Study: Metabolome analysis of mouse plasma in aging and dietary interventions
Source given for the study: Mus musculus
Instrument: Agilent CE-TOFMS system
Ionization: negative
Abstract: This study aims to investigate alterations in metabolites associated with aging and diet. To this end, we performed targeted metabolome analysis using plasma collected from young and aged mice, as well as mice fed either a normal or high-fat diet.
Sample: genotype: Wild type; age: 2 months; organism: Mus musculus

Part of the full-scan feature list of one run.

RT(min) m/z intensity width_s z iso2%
13.24 120.561 3.6e3 10 - -
13.24 61.089 3.1e3 8 - -
13.24 120.823 2.7e3 5 - -
13.25 60.618 3.4e3 6 - -
13.25 152.059 1.9e3 18 - -
13.27 58.918 3.9e3 9 - -
13.27 60.536 3.8e3 9 - -
13.27 121.482 1.8e3 7 - -
13.30 60.486 4.1e3 5 - -
13.31 118.958 1.7e3 12 - -
13.31 61.746 1.6e3 6 - -
13.32 106.025 2.0e3 4 - -
13.33 60.184 6.6e3 12 - -
13.33 92.336 3.3e3 4 - -
13.33 61.911 1.4e3 4 - -
13.35 118.229 2.0e3 6 - -
13.35 152.059 1.8e3 5 - -
13.36 61.792 1.5e3 9 - -
13.37 61.627 1.6e3 5 - -
13.39 60.812 2.8e3 7 - -
13.39 118.856 1.5e3 7 - -
13.40 59.895 8.1e3 8 - -
13.40 58.941 4.6e3 9 - -
13.40 92.291 3.3e3 6 - -
13.40 92.374 3.2e3 7 - -
13.41 60.143 7.3e3 7 - -
13.41 60.391 4.7e3 5 - -
13.41 92.486 2.2e3 5 - -
13.41 123.989 1.8e3 13 - -
13.42 120.203 7.2e3 6 - -
13.42 106.021 2.2e3 14 - -
13.42 194.984 2.2e3 6 - -
13.43 118.223 2.1e3 5 - -
13.44 118.192 2.0e3 6 - -
13.45 60.681 3.2e3 5 - -
13.45 199.966 2.0e3 4 - -
13.45 118.337 2.0e3 6 - -
13.45 61.860 1.4e3 6 - -
13.46 60.446 4.3e3 6 - -
13.46 61.554 1.8e3 7 - -
